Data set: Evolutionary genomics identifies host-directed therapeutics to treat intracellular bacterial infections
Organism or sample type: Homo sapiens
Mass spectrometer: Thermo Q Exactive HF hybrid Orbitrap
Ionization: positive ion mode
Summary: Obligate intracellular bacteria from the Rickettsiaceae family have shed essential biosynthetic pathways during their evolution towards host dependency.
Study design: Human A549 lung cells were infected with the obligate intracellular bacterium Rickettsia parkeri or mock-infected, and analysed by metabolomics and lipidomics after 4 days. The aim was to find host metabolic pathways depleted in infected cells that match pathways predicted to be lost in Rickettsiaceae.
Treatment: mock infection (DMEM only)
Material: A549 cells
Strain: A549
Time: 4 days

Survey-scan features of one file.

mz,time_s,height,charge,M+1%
1433.0980,322,4.2e6,-,-
1559.1241,322,3.6e6,-,-
1520.1033,322,2.8e6,1,108
1414.0389,322,2.5e6,1,71
354.2848,322,1.5e6,-,-
1510.1575,323,8.4e6,1,98
1416.0792,323,5.1e6,1,64
717.6375,323,2.4e6,-,-
704.5242,323,1.8e6,-,-
1432.1133,323,6.9e6,-,-
1557.1679,323,5.2e6,-,-
728.5219,323,3.3e6,1,68
719.6352,323,3.1e6,-,-
1493.1144,323,3.0e6,1,80
802.5584,323,2.6e6,-,-
822.5991,324,7.5e6,1,46
718.2173,324,2.8e6,1,49
718.9099,324,2.2e6,-,-
1527.1564,324,8.5e6,-,-
1461.1434,324,7.3e6,-,-
1541.1714,324,4.1e6,-,-
788.5967,324,2.4e6,-,-
1561.1695,324,2.4e6,-,-
1443.0938,324,1.7e6,-,-
1484.1414,324,9.8e6,1,97
524.5032,324,2.1e6,-,-
1582.1815,324,1.7e6,-,-
720.6742,324,1.6e6,-,-
1578.1793,325,5.5e6,-,-
811.6487,325,1.8e6,-,-
1558.1674,325,1.8e6,-,-
704.5577,325,8.6e6,-,-
1536.1739,325,7.4e6,1,102
920.6234,325,1.3e6,-,-
1579.1859,326,4.8e6,-,-
1540.1761,326,4.3e6,-,-
976.6840,326,2.2e6,-,-
762.5985,326,1.6e6,-,-
226.6538,327,2.6e6,-,-
226.6471,327,2.3e6,-,-
655.5653,327,2.3e6,-,-
226.9042,327,1.6e6,-,-
1562.1870,327,5.0e6,1,90
990.6988,327,1.7e6,-,-
915.5944,328,2.2e6,-,-
1566.1851,328,2.1e6,-,-
804.5886,328,2.0e6,-,-
933.6253,328,6.9e6,1,37
744.5484,328,3.2e6,-,-
717.4661,328,3.1e6,-,-
719.9281,328,2.7e6,-,-
1460.1404,328,8.3e6,-,-
692.5229,328,5.5e6,1,39
719.2341,328,2.6e6,-,-
723.9852,328,2.5e6,-,-
1466.1657,328,2.3e6,-,-
720.5420,328,2.2e6,-,-
1477.1352,328,2.1e6,-,-
718.8786,328,1.8e6,-,-
632.5597,328,1.2e6,-,-
1567.1845,329,1.7e6,-,-
664.5284,329,1.4e6,-,-
1491.1569,329,8.7e6,1,46
1538.1859,329,6.1e6,1,81
793.5558,329,3.1e6,1,64
718.2092,330,4.4e6,-,-
1580.1901,330,3.9e6,-,-
1517.1708,330,3.8e6,-,-
886.6325,330,2.1e6,-,-
354.2844,330,1.6e6,-,-
359.0295,330,1.3e6,-,-
1392.0796,330,5.7e6,1,72
740.5550,330,2.3e6,-,-
1449.1622,330,2.2e6,-,-
894.6065,330,1.9e6,-,-
1490.0548,331,2.7e6,1,104
728.5397,331,2.6e6,-,-
1440.0452,331,2.5e6,-,-
1419.0927,331,2.1e6,-,-
1398.0333,331,7.4e6,1,85
704.5220,331,6.7e6,1,48
1496.1114,331,2.7e6,1,132
577.5182,331,1.8e6,-,-
364.2606,331,1.7e6,-,-
1489.1765,331,8.5e6,-,-
840.5757,331,6.5e6,1,44
1568.1630,331,5.0e6,1,95
1466.0637,331,3.9e6,1,105
825.6461,331,3.7e6,-,-
1560.1358,331,2.5e6,-,-
788.5980,331,2.4e6,-,-
724.1673,331,2.2e6,-,-
583.5078,332,8.3e6,-,-
1534.1171,332,7.9e6,1,97
1554.1808,332,7.3e6,1,85
1492.0968,332,2.4e6,1,109
1523.1259,332,1.9e6,-,-
815.5637,333,7.7e6,-,-
1408.0754,333,2.6e6,1,102
1538.0802,333,2.4e6,-,-
